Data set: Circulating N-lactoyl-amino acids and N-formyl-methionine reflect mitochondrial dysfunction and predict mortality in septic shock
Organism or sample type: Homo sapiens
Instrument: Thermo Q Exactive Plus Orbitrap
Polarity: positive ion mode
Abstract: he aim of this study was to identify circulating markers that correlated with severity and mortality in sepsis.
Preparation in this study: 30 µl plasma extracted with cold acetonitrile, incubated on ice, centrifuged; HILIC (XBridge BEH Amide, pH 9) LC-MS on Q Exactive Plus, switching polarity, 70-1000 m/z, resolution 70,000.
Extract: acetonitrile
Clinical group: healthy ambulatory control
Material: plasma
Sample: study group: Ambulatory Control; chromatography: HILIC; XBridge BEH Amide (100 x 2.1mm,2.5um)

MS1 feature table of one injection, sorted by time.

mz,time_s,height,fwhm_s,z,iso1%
120.056,84,3.8e5,5,-,-
151.110,84,3.7e5,5,-,-
97.040,84,2.4e5,5,-,-
110.060,87,8.1e5,4,-,-
118.065,87,1.7e5,7,-,-
100.112,87,1.4e5,7,-,-
96.044,87,1.3e5,5,-,-
133.101,87,6.6e4,6,-,-
172.133,88,6.6e5,7,-,-
233.036,88,5.8e5,3,-,-
118.086,88,5.5e5,6,-,-
581.239,88,4.5e5,5,1,40
856.584,88,3.6e5,5,-,-
130.086,88,2.8e5,5,-,-
155.107,88,2.1e5,7,-,-
330.263,88,1.7e5,5,-,-
122.096,88,1.2e5,6,-,-
93.021,88,1.1e5,6,-,-
167.107,88,8.0e4,6,-,-
279.159,88,8.0e4,6,-,-
790.574,89,8.6e5,6,1,52
840.620,89,6.4e5,6,-,-
828.550,89,4.1e5,5,-,-
198.128,89,3.5e5,5,-,-
87.397,89,3.0e5,12,-,-
858.598,89,2.8e5,5,1,47
820.525,89,2.1e5,8,-,-
131.107,89,2.0e5,5,-,-
227.164,89,1.9e5,7,-,-
166.144,89,1.3e5,5,-,-
87.060,89,9.4e4,9,-,-
860.617,89,8.9e4,5,-,-
820.619,90,9.6e5,7,1,46
363.216,90,6.0e5,7,1,29
822.633,90,5.8e5,6,1,43
89.952,90,5.4e5,6,-,-
764.557,90,3.7e5,6,-,-
92.731,90,3.4e5,6,-,-
325.248,90,2.6e5,6,-,-
176.107,90,2.4e5,7,-,-
88.288,90,2.3e5,6,-,-
85.173,90,2.3e5,6,-,-
820.583,90,2.0e5,6,-,-
842.635,90,1.8e5,17,-,-
848.652,90,1.8e5,6,-,-
92.843,90,1.8e5,5,-,-
781.591,90,1.7e5,7,-,-
822.598,90,1.5e5,8,-,-
134.096,90,1.2e5,7,-,-
194.117,90,7.7e4,14,-,-
86.726,91,9.6e5,6,-,-
796.582,91,7.8e5,7,1,60
90.176,91,6.9e5,7,-,-
778.537,91,4.8e5,8,1,52
750.543,91,4.8e5,7,1,49
748.526,91,3.3e5,6,1,54
752.558,91,3.2e5,9,1,69
85.397,91,2.7e5,6,-,-
195.639,91,2.1e5,6,-,-
87.621,91,1.9e5,5,-,-
90.400,91,1.6e5,8,-,-
85.508,91,1.4e5,5,-,-
778.573,91,1.2e5,9,-,-
125.000,93,7.8e5,5,-,-
84.060,93,6.7e5,7,-,-
98.984,93,6.3e5,6,-,-
770.566,93,5.1e5,9,1,44
764.522,93,4.7e5,7,1,47
111.117,93,3.8e5,7,-,-
86.096,93,3.6e5,8,-,-
153.127,93,3.6e5,7,-,-
794.567,93,3.1e5,7,1,58
724.526,93,3.1e5,7,1,48
135.116,93,2.4e5,6,-,-
800.613,93,1.8e5,8,-,-
796.523,93,1.7e5,10,1,74
773.621,93,1.3e5,9,-,-
850.667,93,9.5e4,8,-,-
283.238,94,5.9e5,6,-,-
740.522,94,5.5e5,8,1,52
189.639,94,4.1e5,8,-,-
766.537,94,3.1e5,9,1,54
84.730,94,3.0e5,9,-,-
718.573,94,2.5e5,8,1,55
431.315,94,2.0e5,5,-,-
726.541,94,1.9e5,7,-,-
189.890,94,1.8e5,6,-,-
140.010,94,1.6e5,16,-,-
729.525,94,1.4e5,6,-,-
716.557,94,1.3e5,8,-,-
324.170,94,1.2e5,6,-,-
166.026,94,1.1e5,13,-,-
746.603,95,5.9e5,9,1,50
130.065,95,5.4e5,10,-,-
742.537,95,4.7e5,6,1,39
135.101,95,4.7e5,8,-,-
211.144,95,4.4e5,8,-,-
81.504,95,3.9e5,7,-,-
824.648,95,1.5e5,8,-,-
700.528,95,1.4e5,6,-,-
191.081,95,1.3e5,8,-,-
728.520,95,1.3e5,10,-,-
716.522,96,7.7e5,7,1,46
718.536,96,2.8e5,7,-,-
678.505,96,2.7e5,6,-,-
772.618,96,2.3e5,9,-,-
137.071,96,2.2e5,42,-,-
203.081,96,1.6e5,7,-,-
90.091,96,1.6e5,29,-,-
720.551,96,1.5e5,7,-,-
87.622,96,1.5e5,8,-,-
87.733,96,9.4e4,5,-,-
157.076,96,8.7e4,22,-,-
418.244,97,7.3e5,5,1,19
673.527,97,6.1e5,5,-,-
125.000,97,6.1e5,7,-,-
344.243,97,6.0e5,5,-,-
98.984,97,5.9e5,9,-,-
774.562,97,5.0e5,6,-,-
776.580,97,4.2e5,4,1,45
256.299,97,3.7e5,7,-,-
77.949,97,3.6e5,5,-,-
647.512,97,3.3e5,5,-,-
422.100,97,3.1e5,4,-,-
197.128,97,2.7e5,6,-,-
167.107,97,2.4e5,5,-,-
184.067,97,2.3e5,13,-,-
876.557,97,2.2e5,4,-,-
75.059,97,2.1e5,5,-,-
720.586,97,1.9e5,5,-,-
372.347,97,1.8e5,6,-,-
143.106,97,1.8e5,6,-,-
717.589,97,1.8e5,5,-,-
454.388,97,1.7e5,4,-,-
125.096,97,1.1e5,7,-,-
116.107,97,8.7e4,40,-,-
512.467,97,7.4e4,5,-,-
398.326,98,9.4e5,5,1,28
811.665,98,8.0e5,6,1,52
785.649,98,7.0e5,6,1,62
731.605,98,6.7e5,5,-,-
816.620,98,6.0e5,13,1,52
904.589,98,5.1e5,5,1,39
813.680,98,5.0e5,7,1,56
627.534,98,3.9e5,5,1,49
550.386,98,3.8e5,5,-,-
757.620,98,3.6e5,6,-,-
402.358,98,3.3e5,5,-,-
394.295,98,3.0e5,5,-,-
396.310,98,2.5e5,5,-,-
78.285,98,2.4e5,5,-,-
727.574,98,2.3e5,5,-,-
500.303,98,2.2e5,5,-,-
575.503,98,1.9e5,6,-,-
799.667,98,1.7e5,5,-,-
221.092,98,1.5e5,14,-,-
408.310,98,1.4e5,8,-,-
484.326,98,1.3e5,5,-,-
85.028,98,1.3e5,8,-,-
78.061,98,1.2e5,5,-,-
854.573,98,1.1e5,5,-,-
300.134,98,8.4e4,16,-,-
548.370,100,6.8e5,7,1,34
512.131,100,5.7e5,6,1,21
572.371,100,5.5e5,6,-,-
583.254,100,5.2e5,6,1,33
299.139,100,5.0e5,6,1,25
477.094,100,4.2e5,6,-,-
464.282,100,2.5e5,6,-,-
844.652,100,2.1e5,19,-,-
517.331,100,1.7e5,6,-,-
506.359,100,1.2e5,8,-,-
144.982,100,9.1e4,38,-,-
93.021,100,6.5e4,107,-,-
110.060,100,6.4e4,12,-,-
132.044,100,6.1e4,24,-,-
86.096,101,3.4e5,12,-,-
358.295,101,3.2e5,6,-,-
582.423,101,2.1e5,6,-,-
536.370,101,1.3e5,7,-,-
285.123,101,1.1e5,24,-,-
158.117,101,1.0e5,12,-,-
479.091,101,9.0e4,5,-,-
338.060,101,6.7e4,16,-,-
356.279,102,9.2e5,6,1,19
580.409,102,3.4e5,6,-,-
510.392,102,2.3e5,3,-,-
438.297,102,2.0e5,6,-,-
566.321,102,1.7e5,6,-,-
560.311,102,1.5e5,7,-,-
416.263,102,1.4e5,7,-,-
780.456,102,1.1e5,6,-,-
602.391,102,1.0e5,8,-,-
104.104,102,9.8e4,6,-,-
104.107,103,7.5e5,6,-,-
508.376,103,7.0e5,6,1,28
508.339,103,6.4e5,6,1,24
578.391,103,6.3e5,6,1,30
528.309,103,4.5e5,5,1,27
124.083,103,3.5e5,6,-,-
